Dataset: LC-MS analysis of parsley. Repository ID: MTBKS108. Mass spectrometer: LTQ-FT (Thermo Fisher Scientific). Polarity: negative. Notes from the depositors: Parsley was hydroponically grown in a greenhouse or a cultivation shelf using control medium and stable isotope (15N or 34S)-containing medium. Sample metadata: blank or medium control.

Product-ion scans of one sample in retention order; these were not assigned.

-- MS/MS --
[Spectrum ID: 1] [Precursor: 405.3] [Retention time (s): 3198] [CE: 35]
#Product m/z,rel_int
215.6,340
287.1,339
307.2,356
341.5,2507
342.9,272
359.2,10000
360.2,374
361.5,388
367.1,380
370.3,648
387.0,925
388.0,717
392.2,423
405.3,347

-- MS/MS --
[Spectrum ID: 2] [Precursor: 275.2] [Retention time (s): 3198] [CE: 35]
#Product m/z,rel_int
230.8,518
241.2,303
257.2,10000
259.3,526

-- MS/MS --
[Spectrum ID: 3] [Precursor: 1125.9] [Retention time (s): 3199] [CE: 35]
#Product m/z,rel_int
914.8,4226
1080.1,5671
1108.0,10000
1117.8,6351

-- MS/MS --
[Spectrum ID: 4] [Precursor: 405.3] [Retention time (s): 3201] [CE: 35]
#Product m/z,rel_int
191.0,338
305.2,713
311.1,424
314.9,349
318.0,511
341.4,2213
359.3,10000
361.1,350
367.2,347
369.1,332
370.0,2009
387.2,1144
388.1,577
390.9,348

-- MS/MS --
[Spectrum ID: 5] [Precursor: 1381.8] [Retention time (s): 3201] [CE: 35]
#Product m/z,rel_int
1381.0,10000

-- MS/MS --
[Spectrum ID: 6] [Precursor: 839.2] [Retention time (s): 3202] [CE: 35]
#Product m/z,rel_int
353.4,2032
665.4,1561
728.6,3604
731.3,815
780.4,1061
792.3,2451
793.8,10000
803.2,5215
811.2,2010
821.0,6509

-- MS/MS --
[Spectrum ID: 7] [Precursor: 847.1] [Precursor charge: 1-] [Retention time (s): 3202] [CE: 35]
#Product m/z,rel_int
516.0,4812
734.6,1254
755.9,2020
779.4,1006
780.6,614
782.9,3538
789.1,2153
825.8,10000
827.3,4065
828.1,3750
829.9,1477
845.0,4575
846.7,1479

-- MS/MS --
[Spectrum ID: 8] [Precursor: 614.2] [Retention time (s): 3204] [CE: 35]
#Product m/z,rel_int
505.1,2479
546.3,1346
568.0,10000
571.1,3965
572.1,5176
578.2,3630
585.5,875
596.0,5669
596.9,5859
604.4,2729

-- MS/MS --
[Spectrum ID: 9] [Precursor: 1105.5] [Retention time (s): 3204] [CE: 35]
#Product m/z,rel_int
922.6,6138
1036.6,4976
1054.2,1610
1086.3,10000

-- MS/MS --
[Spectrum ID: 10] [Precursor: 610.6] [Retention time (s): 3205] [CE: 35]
#Product m/z,rel_int
410.5,2435
508.8,1962
525.3,5596
542.8,1698
564.0,10000
566.2,3743
574.1,1923
579.1,3147
583.3,2316
592.2,4446
592.9,1892
595.0,2690
601.4,4856
602.2,5278

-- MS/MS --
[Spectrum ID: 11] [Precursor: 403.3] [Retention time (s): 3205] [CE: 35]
#Product m/z,rel_int
268.0,755
274.2,689
307.1,2576
313.1,775
325.2,1111
333.3,1136
335.1,725
339.4,5591
357.1,8940
359.2,1750
360.2,1328
367.0,1824
385.3,10000
394.1,1152

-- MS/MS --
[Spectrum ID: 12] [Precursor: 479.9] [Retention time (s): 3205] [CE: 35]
#Product m/z,rel_int
313.3,869
373.2,1287
383.0,1371
384.2,1647
433.2,10000
434.5,4358
439.1,824
443.8,4019
444.6,771
448.4,2554
461.4,6079
462.2,2708
471.1,1156
477.2,1628

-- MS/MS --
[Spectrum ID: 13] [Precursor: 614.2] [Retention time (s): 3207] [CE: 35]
#Product m/z,rel_int
459.1,2207
465.4,4319
477.9,2153
511.6,1434
546.0,1835
568.3,4077
578.1,8154
595.5,10000
597.2,3018
598.3,1898
599.2,1337
605.0,1495
605.9,5767
613.8,1710

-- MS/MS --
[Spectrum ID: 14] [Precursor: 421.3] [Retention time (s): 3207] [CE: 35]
#Product m/z,rel_int
272.8,2952
320.7,1163
325.5,868
339.4,3608
357.4,3091
363.2,936
375.2,10000
377.2,1764
384.2,4146
385.2,1099
386.2,1203
403.1,3193
404.0,892
406.9,842

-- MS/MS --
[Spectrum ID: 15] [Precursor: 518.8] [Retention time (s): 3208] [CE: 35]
#Product m/z,rel_int
300.0,1222
337.3,1636
406.8,2025
427.2,1487
430.6,1133
434.7,2595
472.4,2991
473.4,3210
482.1,10000
483.2,4329
490.9,1282
498.7,1849
501.1,9229
509.6,5522

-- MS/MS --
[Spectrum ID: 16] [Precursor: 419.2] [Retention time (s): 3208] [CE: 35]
#Product m/z,rel_int
218.9,1531
301.4,891
304.8,858
339.5,735
351.2,753
352.9,623
355.1,4409
366.2,728
373.2,10000
375.3,1370
377.1,977
383.4,711
387.7,835
401.0,2070

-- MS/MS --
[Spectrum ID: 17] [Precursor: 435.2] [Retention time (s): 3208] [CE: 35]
#Product m/z,rel_int
299.1,6675
321.3,3391
357.2,2502
362.2,3330
367.4,3606
373.4,2761
389.2,10000
392.0,3215
398.3,2710
399.1,5645
400.0,4375
415.5,2700
417.4,7417
419.2,5259

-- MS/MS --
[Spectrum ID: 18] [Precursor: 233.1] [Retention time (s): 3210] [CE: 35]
#Product m/z,rel_int
215.1,10000
217.2,238

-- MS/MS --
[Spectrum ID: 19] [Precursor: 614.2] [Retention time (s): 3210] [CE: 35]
#Product m/z,rel_int
330.2,823
455.3,1353
506.3,2925
513.0,7017
557.1,1494
561.2,444
567.8,10000
568.9,1205
570.8,7617
578.4,2722
591.0,404
595.7,3398
605.9,1802

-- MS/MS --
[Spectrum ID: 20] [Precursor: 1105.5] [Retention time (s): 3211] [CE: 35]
#Product m/z,rel_int
875.9,3408
1052.6,2896
1086.2,10000
1105.4,2201

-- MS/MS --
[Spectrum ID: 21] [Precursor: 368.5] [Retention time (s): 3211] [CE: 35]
#Product m/z,rel_int
219.8,4531
237.4,1631
272.0,996
279.8,1589
300.8,2081
322.5,9453
324.0,5200
325.0,2922
330.3,2264
332.2,3989
338.1,1168
340.3,1360
341.3,2009
350.4,10000

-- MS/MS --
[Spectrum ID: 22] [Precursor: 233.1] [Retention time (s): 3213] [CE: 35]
#Product m/z,rel_int
215.1,10000

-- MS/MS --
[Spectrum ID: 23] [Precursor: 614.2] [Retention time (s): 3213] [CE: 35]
#Product m/z,rel_int
430.6,920
482.0,2435
529.2,1064
539.9,712
553.8,1134
568.0,934
570.8,1059
573.6,677
581.7,3003
590.2,830
591.3,1406
595.6,4541
596.8,10000
613.9,1583

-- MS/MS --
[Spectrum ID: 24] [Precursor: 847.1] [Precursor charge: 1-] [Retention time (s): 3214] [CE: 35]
#Product m/z,rel_int
664.8,4910
754.4,1257
783.9,10000
789.9,5396
793.4,2734
801.0,5684
847.3,7559

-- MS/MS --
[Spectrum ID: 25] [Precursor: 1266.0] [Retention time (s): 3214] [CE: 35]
#Product m/z,rel_int
1068.1,1548
1106.3,10000
1223.7,2151
1229.6,2347

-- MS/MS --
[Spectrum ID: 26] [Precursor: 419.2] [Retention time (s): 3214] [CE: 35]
#Product m/z,rel_int
164.8,558
288.9,1071
289.6,498
319.0,649
323.1,728
345.2,985
351.8,804
355.2,4143
373.2,10000
374.9,1401
375.7,679
383.1,1716
385.6,455
401.1,4907

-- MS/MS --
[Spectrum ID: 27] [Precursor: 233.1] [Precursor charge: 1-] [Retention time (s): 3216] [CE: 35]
#Product m/z,rel_int
215.1,10000
217.2,226

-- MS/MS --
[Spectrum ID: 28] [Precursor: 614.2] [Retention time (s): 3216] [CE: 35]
#Product m/z,rel_int
517.6,1177
518.5,445
538.3,2312
540.2,2046
566.6,963
567.7,1749
569.2,616
571.6,759
577.4,1494
595.9,10000
596.6,1674
597.4,472
599.3,3860
605.2,1025

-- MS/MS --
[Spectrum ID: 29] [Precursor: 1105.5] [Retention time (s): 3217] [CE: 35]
#Product m/z,rel_int
543.9,652
643.8,1572
976.0,10000
1044.0,5371
1063.6,5229
1064.7,3130
1086.2,5415

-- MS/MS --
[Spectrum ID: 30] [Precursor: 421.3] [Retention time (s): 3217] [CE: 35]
#Product m/z,rel_int
291.3,1011
314.8,651
325.0,2087
339.3,1898
348.1,766
353.4,726
357.3,3938
365.0,1124
373.9,741
375.2,10000
376.0,1180
385.2,1455
386.3,1936
404.0,1630

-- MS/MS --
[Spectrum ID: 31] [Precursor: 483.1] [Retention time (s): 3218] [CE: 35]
#Product m/z,rel_int
298.1,2174
311.1,1791
386.1,1670
389.1,1064
394.2,1232
403.2,2512
415.3,2698
421.3,1224
437.2,9951
446.2,2974
447.4,1766
464.8,10000
466.0,2296
473.9,1223

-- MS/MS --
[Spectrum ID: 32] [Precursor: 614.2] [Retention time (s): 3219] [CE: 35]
#Product m/z,rel_int
283.4,392
454.2,1257
492.4,2246
516.0,1064
549.4,1503
567.8,5981
569.5,10000
570.3,5342
571.0,536
592.0,701
595.4,3127
596.1,3306

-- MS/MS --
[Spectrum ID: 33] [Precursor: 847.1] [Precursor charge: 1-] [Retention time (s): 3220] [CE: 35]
#Product m/z,rel_int
766.6,10000
767.8,1832
782.5,2971
804.7,1910
829.0,3596
829.7,5049

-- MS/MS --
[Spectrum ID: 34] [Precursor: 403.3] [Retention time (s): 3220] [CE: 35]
#Product m/z,rel_int
189.0,984
201.2,1077
247.3,927
261.4,1289
307.0,2452
339.3,6309
346.0,905
356.8,2546
357.4,10000
359.4,2273
367.4,1400
368.5,1501
384.9,7422
385.6,3721

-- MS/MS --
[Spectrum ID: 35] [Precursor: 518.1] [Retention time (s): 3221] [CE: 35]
#Product m/z,rel_int
244.3,1826
418.0,695
438.5,598
444.4,1471
446.5,4270
470.3,598
471.9,3462
475.0,597
482.2,4875
483.2,1263
498.4,726
500.1,10000
500.8,1145
508.6,4617

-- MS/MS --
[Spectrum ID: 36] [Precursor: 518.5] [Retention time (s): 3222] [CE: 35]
#Product m/z,rel_int
424.4,3044
426.1,2150
443.9,2773
449.9,2964
451.0,2410
455.2,1979
456.9,2317
472.5,7480
474.1,4839
480.1,2847
482.3,10000
483.1,4829
499.7,3853
501.0,3640

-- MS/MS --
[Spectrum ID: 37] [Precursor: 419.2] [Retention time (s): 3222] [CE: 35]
#Product m/z,rel_int
165.0,637
188.9,563
276.8,451
332.4,751
337.2,944
345.2,509
351.0,1282
355.4,3291
373.2,10000
382.3,388
383.2,2129
384.1,1506
392.4,1246
401.1,1469

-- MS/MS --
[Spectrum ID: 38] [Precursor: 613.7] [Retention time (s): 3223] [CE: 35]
#Product m/z,rel_int
333.5,1340
448.3,1665
468.8,2135
470.1,1469
517.9,2413
545.3,2050
555.3,3579
565.7,2786
567.2,10000
594.9,2275
596.4,1592
599.0,2339
604.6,7671
613.7,2834

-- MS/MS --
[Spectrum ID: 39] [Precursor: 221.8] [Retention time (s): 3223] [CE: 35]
#Product m/z,rel_int
147.9,273
177.1,680
178.0,745
193.1,224
203.8,10000
204.5,677
205.2,464
206.3,457
222.0,426

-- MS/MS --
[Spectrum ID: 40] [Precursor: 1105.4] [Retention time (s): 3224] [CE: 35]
#Product m/z,rel_int
1047.0,10000
1058.9,1730
1068.0,6523
1078.5,1725
1083.4,1810
1085.9,4553
1087.3,6836

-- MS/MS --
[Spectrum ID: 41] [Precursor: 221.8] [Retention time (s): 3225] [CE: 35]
#Product m/z,rel_int
155.0,316
177.1,568
177.9,645
179.2,344
180.2,224
201.0,475
203.9,10000
205.1,603
222.0,532

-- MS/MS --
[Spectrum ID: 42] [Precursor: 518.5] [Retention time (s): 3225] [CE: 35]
#Product m/z,rel_int
402.3,2866
421.1,1337
430.5,2491
446.2,10000
447.2,1300
450.9,1760
454.9,3032
456.4,3328
471.4,4451
473.3,1248
474.3,4270
482.3,6475
498.9,1442
510.7,1815

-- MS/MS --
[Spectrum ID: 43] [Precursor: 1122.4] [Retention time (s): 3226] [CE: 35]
#Product m/z,rel_int
823.8,7617
1026.1,7002
1063.9,10000
1118.0,6958

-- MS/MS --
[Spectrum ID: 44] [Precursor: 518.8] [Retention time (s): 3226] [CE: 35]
#Product m/z,rel_int
194.0,659
270.7,2050
356.3,846
446.5,933
447.3,1969
455.5,1569
456.5,889
473.4,2876
474.2,633
480.2,611
482.1,10000
483.2,1438
486.9,631
495.0,702

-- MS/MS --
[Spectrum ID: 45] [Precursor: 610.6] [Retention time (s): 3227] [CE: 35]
#Product m/z,rel_int
303.1,3599
338.7,2158
373.3,2644
462.2,8789
474.8,1876
499.0,1592
516.1,1927
537.6,1426
542.0,2510
545.9,1903
564.9,5112
587.9,2323
592.1,10000
592.9,6450

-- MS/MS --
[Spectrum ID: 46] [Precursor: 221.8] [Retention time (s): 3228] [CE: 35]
#Product m/z,rel_int
176.2,211
177.1,617
177.9,463
203.9,10000
205.2,1030
215.7,350
221.9,701

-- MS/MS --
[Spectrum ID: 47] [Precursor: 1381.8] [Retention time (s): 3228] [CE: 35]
#Product m/z,rel_int
1363.4,10000

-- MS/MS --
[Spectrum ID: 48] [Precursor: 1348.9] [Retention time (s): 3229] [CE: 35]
#Product m/z,rel_int
1348.0,10000

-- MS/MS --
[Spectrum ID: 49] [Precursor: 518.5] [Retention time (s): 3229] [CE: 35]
#Product m/z,rel_int
232.3,1037
388.3,677
400.4,706
444.7,1137
445.9,1454
455.9,5933
470.7,2815
472.2,4453
480.4,1907
482.1,5601
483.5,4319
500.2,4448
501.1,10000
509.1,1289

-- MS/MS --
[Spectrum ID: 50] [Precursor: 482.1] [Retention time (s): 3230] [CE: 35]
#Product m/z,rel_int
383.9,1103
389.4,1260
401.3,4343
418.9,1487
424.0,1360
435.8,10000
438.7,7656
445.5,1406
453.9,1523
455.1,2034
462.3,1470
464.3,8027
465.4,2703
466.6,3879

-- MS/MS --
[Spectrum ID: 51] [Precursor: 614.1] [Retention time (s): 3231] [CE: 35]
#Product m/z,rel_int
308.9,2705
496.0,2615
508.0,5928
517.8,6328
518.7,1478
528.0,1110
531.9,1450
539.9,7715
546.3,2372
568.0,10000
570.9,1746
578.9,3213
595.7,5942
605.0,5708

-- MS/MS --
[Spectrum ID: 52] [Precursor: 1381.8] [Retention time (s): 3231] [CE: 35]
#Product m/z,rel_int
1326.9,10000

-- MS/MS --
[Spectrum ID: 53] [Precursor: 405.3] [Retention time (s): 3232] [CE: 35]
#Product m/z,rel_int
188.9,450
253.1,307
271.4,550
309.3,817
310.8,359
337.5,370
341.3,1433
344.2,369
345.1,388
347.2,610
359.3,10000
361.2,806
369.8,1298
387.2,546

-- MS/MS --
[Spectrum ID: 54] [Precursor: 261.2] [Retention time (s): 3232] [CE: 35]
#Product m/z,rel_int
243.2,10000

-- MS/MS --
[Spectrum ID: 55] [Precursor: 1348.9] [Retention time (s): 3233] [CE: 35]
#Product m/z,rel_int
1214.5,10000

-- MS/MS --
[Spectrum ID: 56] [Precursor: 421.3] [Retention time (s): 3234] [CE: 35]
#Product m/z,rel_int
185.8,1896
241.1,1395
301.1,2264
319.8,1382
325.6,2117
350.3,1914
357.3,6816
373.3,1410
375.1,10000
377.8,1539
385.0,1449
386.1,3406
402.8,1342
412.2,4065

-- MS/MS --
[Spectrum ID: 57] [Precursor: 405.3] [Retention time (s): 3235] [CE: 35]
#Product m/z,rel_int
277.2,301
303.3,457
309.0,696
309.9,307
333.3,459
336.8,403
341.3,1711
343.1,773
359.1,10000
359.8,900
361.6,466
369.1,549
370.1,1144
387.1,2722

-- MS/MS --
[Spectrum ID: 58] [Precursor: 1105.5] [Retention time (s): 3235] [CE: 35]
#Product m/z,rel_int
405.3,901
944.0,6245
1047.6,1266
1070.4,10000
1086.2,8979
1087.0,8667

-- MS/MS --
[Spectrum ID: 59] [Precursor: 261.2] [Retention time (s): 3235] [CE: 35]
#Product m/z,rel_int
243.1,10000
245.1,275

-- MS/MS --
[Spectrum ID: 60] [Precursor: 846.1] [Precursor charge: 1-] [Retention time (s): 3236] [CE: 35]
#Product m/z,rel_int
773.2,1559
783.9,2086
785.6,7129
800.0,10000
828.2,2109
829.7,6294

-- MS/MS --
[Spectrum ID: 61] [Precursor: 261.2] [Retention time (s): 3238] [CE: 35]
#Product m/z,rel_int
215.0,247
243.1,10000
243.8,262
245.4,249

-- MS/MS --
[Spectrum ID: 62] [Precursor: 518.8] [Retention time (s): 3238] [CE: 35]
#Product m/z,rel_int
391.2,6309
392.2,3459
423.3,4363
431.1,3286
473.3,5088
474.2,6084
476.1,5601
480.2,5923
481.9,10000
482.7,5928
483.3,4741
491.8,6411
500.1,6875
501.0,7280

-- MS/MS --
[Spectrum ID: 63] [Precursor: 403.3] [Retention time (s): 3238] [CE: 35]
#Product m/z,rel_int
219.1,558
257.1,623
269.0,403
273.0,396
281.3,480
289.1,405
306.9,864
307.9,685
323.3,862
339.4,3469
357.2,10000
367.4,1295
385.2,7764
403.1,514

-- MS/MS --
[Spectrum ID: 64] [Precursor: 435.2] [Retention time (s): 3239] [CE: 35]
#Product m/z,rel_int
292.9,3545
317.1,6040
338.9,6675
362.6,3325
371.1,5649
372.2,6279
386.5,2433
389.2,9395
391.3,5903
399.2,2157
400.3,10000
415.1,2634
417.2,4414
435.1,2344

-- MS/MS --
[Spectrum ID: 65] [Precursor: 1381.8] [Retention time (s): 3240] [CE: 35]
#Product m/z,rel_int
1340.6,3857
1363.3,10000

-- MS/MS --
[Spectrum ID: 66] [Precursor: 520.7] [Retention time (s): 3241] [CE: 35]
#Product m/z,rel_int
333.0,1246
385.1,1664
400.7,1445
447.3,841
457.1,1179
458.0,998
473.9,3374
475.5,3950
482.3,4631
484.1,4001
485.2,4326
502.4,10000
503.3,1649
511.3,1675

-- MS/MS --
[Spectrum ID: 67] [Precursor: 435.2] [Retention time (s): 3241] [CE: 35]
#Product m/z,rel_int
163.2,1451
231.3,1615
348.9,1185
374.1,8384
375.1,1282
377.1,1559
389.1,10000
391.2,4629
398.2,2347
399.5,3013
400.3,2166
416.2,2186
417.3,9902
425.9,2520

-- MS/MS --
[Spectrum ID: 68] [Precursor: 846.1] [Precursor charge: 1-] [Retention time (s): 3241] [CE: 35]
#Product m/z,rel_int
415.0,6537
707.0,10000
750.0,9682
799.9,5263
827.2,9994

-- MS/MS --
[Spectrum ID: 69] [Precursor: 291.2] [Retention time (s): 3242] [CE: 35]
#Product m/z,rel_int
213.2,1450
229.2,1375
245.1,309
247.1,578
255.2,834
257.2,214
273.2,10000

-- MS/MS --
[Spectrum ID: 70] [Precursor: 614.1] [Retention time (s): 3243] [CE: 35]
#Product m/z,rel_int
196.1,1467
399.3,3066
512.3,1478
518.1,1281
530.0,3245
542.1,3694
549.7,1935
568.1,10000
572.3,2285
578.4,3645
579.1,1945
593.9,5063
596.0,7588
606.0,3342

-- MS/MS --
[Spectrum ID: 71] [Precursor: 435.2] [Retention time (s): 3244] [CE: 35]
#Product m/z,rel_int
175.0,717
219.5,837
339.1,747
367.9,864
371.2,872
381.0,464
389.2,10000
390.2,961
391.0,2488
399.2,2028
400.4,1511
407.1,2192
417.0,5029
421.1,461

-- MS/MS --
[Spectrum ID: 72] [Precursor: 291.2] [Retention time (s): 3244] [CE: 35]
#Product m/z,rel_int
179.2,356
213.3,956
229.2,1254
245.0,606
247.0,695
255.2,913
257.3,463
272.0,366
273.2,10000

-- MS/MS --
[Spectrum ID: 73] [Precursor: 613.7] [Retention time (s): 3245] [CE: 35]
#Product m/z,rel_int
359.9,2389
472.2,2452
482.1,4248
524.8,4094
526.2,2756
527.8,7275
545.8,4478
567.6,6367
570.1,2490
576.9,10000
589.9,4490
594.9,4155
596.1,2988
604.2,5337

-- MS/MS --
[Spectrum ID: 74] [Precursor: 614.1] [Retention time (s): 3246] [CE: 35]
#Product m/z,rel_int
373.3,1256
517.8,4666
523.2,2013
523.9,3579
570.0,10000
570.8,3521
572.2,4778
577.8,1411
586.1,2365
589.0,2321
589.7,3904
595.3,1813
599.2,1705
614.3,9805

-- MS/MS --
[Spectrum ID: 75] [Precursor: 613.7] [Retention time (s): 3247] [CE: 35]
#Product m/z,rel_int
255.2,1586
477.7,2485
500.7,1549
517.8,1355
531.2,2917
539.2,1654
540.0,2465
543.6,2059
545.1,3315
545.9,3430
556.4,3840
595.0,10000
596.2,6890
604.4,4551

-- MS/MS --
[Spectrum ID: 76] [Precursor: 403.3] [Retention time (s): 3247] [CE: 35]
#Product m/z,rel_int
257.2,1099
261.2,1888
271.1,703
301.4,659
311.2,778
323.3,699
329.2,707
339.4,4487
357.1,10000
358.1,632
366.9,1078
373.2,1130
385.0,4258
385.6,1482

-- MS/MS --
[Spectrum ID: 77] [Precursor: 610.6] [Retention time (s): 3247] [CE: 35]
#Product m/z,rel_int
327.0,2871
383.3,4199
504.1,3359
506.2,2065
514.4,3979
542.0,2195
547.6,2969
563.9,7598
565.1,4031
579.9,6909
587.2,5518
591.6,2123
592.8,10000
593.6,3320

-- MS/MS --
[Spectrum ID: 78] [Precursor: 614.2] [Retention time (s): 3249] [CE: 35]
#Product m/z,rel_int
261.3,10000
265.0,2998
496.9,3340
502.1,2734
504.1,1627
542.3,2666
546.0,9932
552.4,4641
554.6,1360
556.2,854
568.1,5942
572.0,3313
595.8,2418
597.0,1042

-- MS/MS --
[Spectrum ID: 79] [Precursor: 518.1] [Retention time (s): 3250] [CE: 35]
#Product m/z,rel_int
392.3,4897
394.3,3191
446.3,2598
455.4,2915
471.5,9600
472.6,2742
474.6,2444
480.1,4304
482.2,6377
486.9,3594
500.3,10000
500.9,3357
508.6,6528
509.5,8608

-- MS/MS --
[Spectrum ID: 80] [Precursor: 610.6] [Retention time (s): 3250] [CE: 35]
#Product m/z,rel_int
393.0,5117
514.8,10000
518.2,4893
542.4,2849
553.0,3809
564.0,4565
565.0,3406
566.2,2600
567.1,2488
572.4,3379
573.4,6382
587.8,3059
591.7,4019
592.8,6079

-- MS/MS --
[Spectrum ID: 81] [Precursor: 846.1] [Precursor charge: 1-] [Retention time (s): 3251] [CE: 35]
#Product m/z,rel_int
379.2,2695
456.0,939
740.7,2017
769.9,3652
807.5,10000
809.5,1188
827.7,2366
834.7,4072
836.4,9082

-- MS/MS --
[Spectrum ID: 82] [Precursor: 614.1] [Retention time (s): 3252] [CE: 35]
#Product m/z,rel_int
341.2,1870
427.2,1288
484.9,3428
498.4,4175
517.7,6372
567.9,2274
569.0,4824
570.0,4524
576.5,10000
584.2,2101
585.7,7480
595.4,4382
596.2,2216
613.9,3286

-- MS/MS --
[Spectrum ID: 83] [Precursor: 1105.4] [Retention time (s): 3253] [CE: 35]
#Product m/z,rel_int
743.9,3274
1086.2,10000
1087.8,3254

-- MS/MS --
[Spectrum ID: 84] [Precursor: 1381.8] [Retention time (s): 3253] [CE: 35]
#Product m/z,rel_int
1288.6,10000

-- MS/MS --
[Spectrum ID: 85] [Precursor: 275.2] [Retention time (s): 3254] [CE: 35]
#Product m/z,rel_int
239.4,212
257.2,10000

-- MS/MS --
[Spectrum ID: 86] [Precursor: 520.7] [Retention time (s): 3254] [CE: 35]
#Product m/z,rel_int
299.2,3987
305.0,1862
337.5,1483
380.0,1962
423.8,2311
425.0,1757
433.4,1608
455.2,4104
474.2,3567
475.6,2244
482.0,1440
484.3,10000
502.9,5400
511.4,1655

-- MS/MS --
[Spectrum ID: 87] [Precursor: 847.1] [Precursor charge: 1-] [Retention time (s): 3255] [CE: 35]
#Product m/z,rel_int
528.1,593
668.9,513
722.2,1871
758.8,1300
770.5,5186
778.3,1396
800.8,4912
801.4,1785
802.7,6323
827.0,1874
828.8,10000
829.6,3074
845.5,4585

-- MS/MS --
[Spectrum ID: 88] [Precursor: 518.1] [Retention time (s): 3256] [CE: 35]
#Product m/z,rel_int
390.8,2119
446.2,1591
455.4,6294
456.9,1531
471.5,1810
472.5,3389
474.1,1572
476.0,1599
480.2,7368
482.2,10000
500.1,4365
501.0,2333
502.9,3020
503.6,1741

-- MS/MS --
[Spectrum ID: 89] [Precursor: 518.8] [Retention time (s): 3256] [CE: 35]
#Product m/z,rel_int
261.0,2064
345.3,1549
407.1,3171
423.2,6763
429.9,2013
446.6,2588
451.1,1760
472.2,3945
473.0,2732
474.8,10000
482.2,6523
483.1,1566
501.1,5610
509.5,2461

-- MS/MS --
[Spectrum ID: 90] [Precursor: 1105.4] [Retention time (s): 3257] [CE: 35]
#Product m/z,rel_int
531.0,3774
876.1,3982
1086.0,10000
1105.1,2861

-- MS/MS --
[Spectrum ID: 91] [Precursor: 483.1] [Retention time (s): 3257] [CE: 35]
#Product m/z,rel_int
310.0,3613
369.5,2966
387.1,5503
394.5,10000
398.9,4399
409.3,2534
410.9,3232
437.3,3369
438.3,3401
443.4,4358
455.4,3308
463.1,7007
465.0,4536
482.8,5063
